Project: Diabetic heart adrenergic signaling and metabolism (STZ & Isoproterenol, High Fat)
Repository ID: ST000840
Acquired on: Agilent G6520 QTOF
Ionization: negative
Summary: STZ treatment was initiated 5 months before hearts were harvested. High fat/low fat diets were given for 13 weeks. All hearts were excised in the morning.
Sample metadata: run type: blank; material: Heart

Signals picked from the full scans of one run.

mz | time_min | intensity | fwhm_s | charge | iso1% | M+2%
474.791 | 11.87 | 2.8e3 | 7 | - | - | -
628.752 | 11.87 | 2.5e3 | 37 | - | - | -
532.745 | 11.89 | 2.2e3 | 40 | - | - | -
514.780 | 11.90 | 2.4e3 | 28 | - | - | -
362.809 | 11.90 | 1.7e3 | 17 | - | - | -
416.826 | 11.92 | 5.1e3 | 42 | - | - | -
466.775 | 11.92 | 2.0e3 | 8 | - | - | -
476.779 | 11.92 | 1.4e3 | 32 | - | - | -
638.708 | 11.92 | 1.4e3 | 32 | - | - | -
742.670 | 11.92 | 1.3e3 | 26 | - | - | -
350.855 | 11.94 | 4.2e3 | 52 | - | - | -
644.724 | 11.94 | 1.4e3 | 25 | - | - | -
256.841 | 11.95 | 1.8e3 | 28 | - | - | -
442.761 | 11.95 | 1.5e3 | 6 | - | - | -
302.853 | 11.97 | 4.3e3 | 18 | - | - | -
262.935 | 11.97 | 3.1e3 | 13 | - | - | -
149.037 | 11.97 | 2.6e3 | 12 | - | - | -
484.742 | 11.97 | 1.7e3 | 46 | - | - | -
328.881 | 11.97 | 1.4e3 | 5 | - | - | -
426.784 | 11.99 | 2.9e3 | 41 | - | - | -
344.940 | 11.99 | 1.6e3 | 33 | - | - | -
428.778 | 11.99 | 1.5e3 | 44 | - | - | -
154.937 | 11.99 | 1.5e3 | 37 | - | - | -
354.843 | 11.99 | 1.4e3 | 17 | - | - | -
368.823 | 12.00 | 4.8e3 | 52 | - | - | -
368.890 | 12.02 | 1.9e3 | 7 | - | - | -
156.988 | 12.02 | 1.8e3 | 8 | - | - | -
360.816 | 12.02 | 1.7e3 | 9 | - | - | -
384.850 | 12.02 | 1.4e3 | 7 | - | - | -
578.751 | 12.02 | 1.4e3 | 31 | - | - | -
530.751 | 12.04 | 1.7e3 | 43 | - | - | -
322.818 | 12.04 | 1.5e3 | 16 | - | - | -
302.859 | 12.05 | 4.1e3 | 32 | - | - | -
172.948 | 12.05 | 2.0e3 | 55 | - | - | -
596.719 | 12.05 | 1.6e3 | 25 | - | - | -
370.819 | 12.07 | 2.2e3 | 29 | - | - | -
283.250 | 12.09 | 2.1e3 | 264 | - | - | -
538.762 | 12.09 | 1.7e3 | 25 | - | - | -
368.898 | 12.09 | 1.4e3 | 6 | - | - | -
156.993 | 12.10 | 2.7e3 | 5 | - | - | -
378.784 | 12.10 | 1.6e3 | 19 | - | - | -
384.802 | 12.12 | 2.6e3 | 9 | - | - | -
490.758 | 12.15 | 2.4e3 | 41 | - | - | -
155.037 | 12.17 | 4.0e3 | 10 | - | - | -
180.926 | 12.17 | 2.8e3 | 11 | - | - | -
302.930 | 12.17 | 1.9e3 | 42 | - | - | -
548.718 | 12.17 | 1.8e3 | 49 | - | - | -
320.822 | 12.19 | 3.6e3 | 73 | - | - | -
322.815 | 12.19 | 1.7e3 | 40 | - | - | -
379.229 | 12.20 | 1.7e3 | 13 | - | - | -
262.940 | 12.22 | 3.6e3 | 49 | - | - | -
264.857 | 12.22 | 2.7e3 | 83 | - | - | -
254.852 | 12.22 | 1.5e3 | 22 | - | - | -
338.788 | 12.22 | 1.4e3 | 20 | - | - | -
448.773 | 12.24 | 2.3e3 | 7 | - | - | -
376.789 | 12.24 | 2.0e3 | 51 | - | - | -
256.846 | 12.24 | 1.5e3 | 27 | - | - | -
326.074 | 12.27 | 4.8e3 | 11 | 1 | 22 | -
378.781 | 12.27 | 1.5e3 | 41 | - | - | -
546.724 | 12.28 | 1.6e3 | 40 | - | - | -
360.824 | 12.28 | 1.6e3 | 8 | - | - | -
286.901 | 12.30 | 3.8e3 | 28 | - | - | -
376.210 | 12.30 | 3.0e3 | 12 | 1 | 28 | -
348.055 | 12.30 | 1.5e3 | 12 | - | - | -
424.790 | 12.32 | 2.7e3 | 30 | - | - | -
442.757 | 12.32 | 2.5e3 | 51 | - | - | -
553.754 | 12.33 | 3.1e3 | 13 | 2 | 54 | -
149.037 | 12.33 | 1.8e3 | 11 | - | - | -
472.790 | 12.35 | 1.7e3 | 56 | - | - | -
400.839 | 12.35 | 1.7e3 | 12 | - | - | -
538.752 | 12.35 | 1.5e3 | 21 | - | - | -
432.798 | 12.37 | 4.3e3 | 55 | - | - | -
424.795 | 12.38 | 2.3e3 | 40 | - | - | -
554.738 | 12.38 | 1.9e3 | 27 | - | - | -
628.673 | 12.38 | 1.4e3 | 14 | - | - | -
296.804 | 12.38 | 1.4e3 | 7 | - | - | -
318.828 | 12.40 | 3.6e3 | 28 | - | - | -
386.794 | 12.40 | 1.9e3 | 47 | - | - | -
488.762 | 12.40 | 1.7e3 | 71 | - | - | -
238.889 | 12.40 | 1.7e3 | 19 | - | - | -
384.796 | 12.42 | 3.7e3 | 87 | - | - | -
440.763 | 12.42 | 2.5e3 | 33 | - | - | -
564.695 | 12.42 | 1.9e3 | 25 | - | - | -
154.919 | 12.42 | 1.8e3 | 7 | - | - | -
196.892 | 12.43 | 2.5e3 | 38 | - | - | -
278.907 | 12.43 | 1.9e3 | 12 | - | - | -
328.836 | 12.43 | 1.9e3 | 42 | - | - | -
482.754 | 12.45 | 1.6e3 | 27 | - | - | -
416.820 | 12.48 | 2.6e3 | 5 | - | - | -
604.294 | 12.48 | 1.8e3 | 53 | 2 | 103 | -
172.938 | 12.48 | 1.8e3 | 5 | - | - | -
580.668 | 12.48 | 1.6e3 | 73 | - | - | -
366.828 | 12.50 | 3.7e3 | 71 | - | - | -
214.928 | 12.50 | 1.5e3 | 60 | - | - | -
220.929 | 12.52 | 5.1e3 | 38 | - | - | -
206.901 | 12.52 | 2.7e3 | 98 | - | - | -
508.733 | 12.52 | 1.5e3 | 21 | - | - | -
506.733 | 12.53 | 2.5e3 | 37 | - | - | -
294.606 | 12.53 | 2.3e3 | 9 | 2 | 34 | -
562.698 | 12.55 | 1.4e3 | 38 | - | - | -
482.749 | 12.55 | 1.4e3 | 18 | - | - | -
524.709 | 12.57 | 1.4e3 | 31 | - | - | -
498.723 | 12.58 | 1.5e3 | 61 | - | - | -
181.002 | 12.58 | 1.5e3 | 8 | - | - | -
167.070 | 12.60 | 2.7e3 | 27 | - | - | -
416.814 | 12.60 | 2.4e3 | 8 | - | - | -
578.666 | 12.60 | 1.3e3 | 11 | - | - | -
227.089 | 12.62 | 2.3e3 | 24 | - | - | -
203.046 | 12.65 | 3.8e3 | 28 | - | - | -
221.014 | 12.65 | 1.5e3 | 18 | - | - | -
382.802 | 12.67 | 4.3e3 | 87 | - | - | -
448.772 | 12.67 | 4.3e3 | 71 | - | - | -
205.040 | 12.68 | 1.7e3 | 17 | - | - | -
219.019 | 12.70 | 2.1e3 | 38 | - | - | -
185.080 | 12.70 | 2.0e3 | 31 | - | - | -
243.062 | 12.70 | 1.4e3 | 30 | - | - | -
405.140 | 12.70 | 1.4e3 | 70 | - | - | -
146.092 | 12.72 | 3.7e3 | 25 | - | - | -
302.872 | 12.72 | 3.4e3 | 62 | - | - | -
172.942 | 12.72 | 2.1e3 | 16 | - | - | -
201.053 | 12.72 | 1.4e3 | 24 | - | - | -
236.903 | 12.73 | 2.8e3 | 29 | - | - | -
307.014 | 12.73 | 1.4e3 | 19 | - | - | -
456.736 | 12.75 | 2.3e3 | 87 | - | - | -
196.897 | 12.75 | 1.9e3 | 33 | - | - | -
570.706 | 12.75 | 1.6e3 | 75 | - | - | -
440.767 | 12.77 | 2.3e3 | 22 | - | - | -
392.761 | 12.77 | 1.5e3 | 39 | - | - | -
450.767 | 12.77 | 1.4e3 | 18 | - | - | -
358.784 | 12.78 | 3.6e3 | 11 | - | - | -
504.735 | 12.78 | 2.0e3 | 77 | - | - | -
207.058 | 12.78 | 2.0e3 | 356 | - | - | -
254.864 | 12.78 | 1.8e3 | 49 | - | - | -
418.751 | 12.78 | 1.6e3 | 12 | - | - | -
578.672 | 12.78 | 1.4e3 | 41 | - | - | -
189.030 | 12.80 | 1.9e3 | 37 | - | - | -
480.723 | 12.83 | 2.0e3 | 21 | - | - | -
474.702 | 12.83 | 2.0e3 | 31 | - | - | -
586.683 | 12.83 | 1.5e3 | 54 | - | - | -
171.067 | 12.83 | 1.4e3 | 29 | - | - | -
278.909 | 12.87 | 2.2e3 | 54 | - | - | -
238.893 | 12.87 | 1.4e3 | 16 | - | - | -
280.831 | 12.88 | 3.3e3 | 82 | - | - | -
132.077 | 12.88 | 1.5e3 | 30 | - | - | -
150.047 | 12.90 | 2.8e3 | 16 | - | - | -
294.882 | 12.90 | 2.0e3 | 19 | - | - | -
480.728 | 12.90 | 1.9e3 | 8 | - | - | -
318.834 | 12.92 | 3.6e3 | 37 | - | - | -
194.035 | 12.93 | 4.5e3 | 17 | - | - | -
522.707 | 12.93 | 2.5e3 | 71 | - | - | -
114.972 | 12.95 | 1.8e3 | 76 | - | - | -
464.747 | 12.96 | 3.9e3 | 84 | - | - | -
180.940 | 12.96 | 2.8e3 | 125 | - | - | -
172.941 | 12.96 | 2.2e3 | 9 | - | - | -
376.798 | 12.96 | 1.5e3 | 15 | - | - | -
156.981 | 12.98 | 4.4e3 | 97 | - | - | -
398.775 | 12.98 | 3.3e3 | 61 | - | - | -
236.900 | 12.98 | 3.1e3 | 31 | - | - | -
238.857 | 13.00 | 2.3e3 | 10 | - | - | -
520.709 | 13.00 | 1.8e3 | 68 | - | - | -
474.704 | 13.01 | 2.0e3 | 34 | - | - | -
440.768 | 13.01 | 1.9e3 | 41 | - | - | -
354.763 | 13.03 | 1.6e3 | 84 | - | - | -
555.419 | 13.05 | 1.5e3 | 33 | 1 | 45 | -
400.770 | 13.06 | 4.0e3 | 72 | - | - | -
392.767 | 13.06 | 1.4e3 | 6 | - | - | -
482.739 | 13.06 | 1.4e3 | 17 | - | - | -
554.652 | 13.06 | 1.4e3 | 36 | - | - | -
472.708 | 13.08 | 1.7e3 | 74 | - | - | -
414.749 | 13.10 | 1.9e3 | 66 | - | - | -
408.733 | 13.11 | 1.4e3 | 64 | - | - | -
480.722 | 13.13 | 2.6e3 | 34 | - | - | -
574.434 | 13.13 | 2.3e3 | 44 | - | - | -
557.435 | 13.15 | 5.7e3 | 67 | - | - | -
238.850 | 13.15 | 2.9e3 | 39 | - | - | -
416.744 | 13.16 | 3.4e3 | 50 | - | - | -
374.760 | 13.16 | 1.7e3 | 11 | - | - | -
360.800 | 13.16 | 1.6e3 | 27 | - | - | -
328.832 | 13.16 | 1.4e3 | 45 | - | - | -
573.430 | 13.18 | 5.4e3 | 93 | - | - | -
334.800 | 13.18 | 3.5e3 | 86 | - | - | -
402.767 | 13.18 | 2.2e3 | 67 | - | - | -
558.439 | 13.20 | 2.5e3 | 61 | - | - | -
292.814 | 13.20 | 2.5e3 | 77 | - | - | -
538.682 | 13.20 | 2.2e3 | 64 | - | - | -
214.859 | 13.20 | 1.7e3 | 90 | - | - | -
392.766 | 13.20 | 1.4e3 | 40 | - | - | -
376.794 | 13.21 | 1.7e3 | 36 | - | - | -
540.681 | 13.21 | 1.4e3 | 43 | - | - | -
214.927 | 13.21 | 1.4e3 | 29 | - | - | -
352.767 | 13.23 | 2.8e3 | 70 | - | - | -
110.892 | 13.23 | 2.0e3 | 126 | - | - | -
432.716 | 13.26 | 2.1e3 | 49 | - | - | -
441.115 | 13.26 | 2.0e3 | 144 | - | - | -
490.676 | 13.26 | 1.5e3 | 63 | - | - | -
466.748 | 13.26 | 1.5e3 | 43 | - | - | -
222.875 | 13.28 | 4.4e3 | 144 | - | - | -
108.895 | 13.28 | 3.1e3 | 97 | - | - | -
296.805 | 13.28 | 2.9e3 | 120 | - | - | -
418.744 | 13.28 | 1.9e3 | 56 | - | - | -
